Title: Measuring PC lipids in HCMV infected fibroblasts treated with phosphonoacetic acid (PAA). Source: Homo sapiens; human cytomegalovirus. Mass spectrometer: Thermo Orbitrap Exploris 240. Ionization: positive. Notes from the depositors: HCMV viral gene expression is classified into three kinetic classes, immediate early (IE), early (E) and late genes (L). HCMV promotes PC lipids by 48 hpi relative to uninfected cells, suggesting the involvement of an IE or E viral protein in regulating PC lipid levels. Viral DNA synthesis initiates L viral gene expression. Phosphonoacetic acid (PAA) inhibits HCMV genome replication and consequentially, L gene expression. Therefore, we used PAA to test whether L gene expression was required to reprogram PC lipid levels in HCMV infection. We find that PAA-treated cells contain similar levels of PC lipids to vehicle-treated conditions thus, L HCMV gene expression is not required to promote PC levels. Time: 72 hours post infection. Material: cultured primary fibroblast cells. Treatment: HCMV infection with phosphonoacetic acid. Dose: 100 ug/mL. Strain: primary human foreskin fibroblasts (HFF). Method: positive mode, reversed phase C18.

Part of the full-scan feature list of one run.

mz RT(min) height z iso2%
743.5430 5.16 6.8e5 1 -
390.3578 5.16 3.6e5 - -
239.2370 5.16 2.6e5 - -
482.4050 5.16 2.0e5 - -
268.2636 5.16 1.7e5 - -
226.2165 5.16 1.7e5 - -
374.3069 5.16 1.6e5 - -
619.1987 5.16 1.4e5 - -
608.5222 5.16 1.2e5 - -
420.3318 5.16 1.1e5 - -
372.1010 5.16 1.0e5 - -
356.0697 5.16 6.3e4 - -
257.2475 5.18 3.4e5 - -
219.1743 5.18 3.3e5 - -
379.2626 5.18 3.3e5 - -
489.2410 5.18 2.8e5 - -
404.3734 5.18 1.9e5 - -
337.2713 5.18 1.8e5 - -
487.3605 5.18 1.5e5 - -
418.3891 5.18 1.4e5 - -
251.1643 5.18 9.9e4 - -
756.6517 5.18 9.4e4 - -
343.3684 5.18 8.4e4 - -
496.4205 5.19 1.8e5 - -
483.2237 5.19 1.5e5 - -
247.2421 5.19 9.3e4 - -
636.5537 5.19 8.9e4 - -
265.2525 5.21 2.0e5 - -
428.3845 5.21 7.3e4 - -
304.2611 5.23 2.3e5 - -
565.5660 5.23 7.9e4 - -
238.1670 5.24 6.0e4 - -
550.3864 5.26 4.5e5 1 -
429.0886 5.26 8.3e4 - -
445.1200 5.28 1.9e5 - -
303.2893 5.28 1.1e5 - -
534.3552 5.28 9.1e4 - -
554.4622 5.28 8.0e4 - -
548.4264 5.29 1.1e5 - -
850.5110 5.29 9.7e4 - -
325.2713 5.29 6.6e4 - -
270.2791 5.31 1.5e5 - -
411.3078 5.31 9.9e4 - -
335.2215 5.31 8.6e4 - -
244.2270 5.31 7.4e4 - -
374.3267 5.31 7.0e4 - -
700.2531 5.31 6.7e4 - -
464.4306 5.32 5.9e5 1 -
379.2818 5.32 2.7e5 - -
458.4200 5.32 6.0e4 - -
429.2976 5.34 6.0e5 1 -
478.4461 5.34 4.7e5 1 -
439.3200 5.34 1.3e5 - -
803.6008 5.34 1.3e5 - -
1136.8603 5.34 1.1e5 - -
352.8976 5.34 8.6e4 - -
279.0933 5.34 7.6e4 - -
466.3290 5.36 2.5e5 1 -
539.5508 5.36 2.1e5 - -
311.1794 5.36 1.8e5 - -
577.4466 5.36 1.8e5 - -
357.2999 5.36 1.3e5 - -
220.1778 5.36 7.4e4 - -
762.2187 5.36 7.2e4 - -
383.3133 5.37 3.4e5 - -
659.4810 5.37 1.1e5 2 -
431.2377 5.37 1.1e5 - -
732.5525 5.37 6.8e4 - -
427.2835 5.37 6.6e4 - -
419.3519 5.37 6.1e4 - -
628.1946 5.39 5.9e5 1 28
491.4567 5.39 1.2e5 - -
297.2787 5.39 1.0e5 - -
385.4152 5.39 7.5e4 - -
223.0636 5.39 7.5e4 - -
419.3154 5.39 6.8e4 - -
458.4393 5.39 6.2e4 - -
345.2999 5.40 2.9e5 - -
492.8838 5.40 1.3e5 - -
343.3682 5.40 9.7e4 - -
327.2893 5.42 4.1e5 - -
369.2975 5.42 2.8e5 - -
351.2870 5.42 9.9e4 - -
362.3263 5.42 7.5e4 - -
389.2687 5.42 7.0e4 - -
417.3576 5.44 3.5e5 - -
434.3840 5.44 2.6e5 - -
518.4775 5.44 2.2e5 - -
490.4465 5.44 1.5e5 - -
606.4688 5.44 1.4e5 - -
504.4620 5.44 1.3e5 - -
906.2592 5.44 1.2e5 - -
230.2115 5.44 1.1e5 - -
687.2010 5.44 9.9e4 - -
476.4307 5.45 2.9e5 1 -
312.0971 5.45 2.3e5 - -
615.4549 5.45 1.9e5 - -
560.8710 5.45 1.3e5 - -
299.0616 5.45 9.0e4 - -
289.2096 5.45 8.0e4 - -
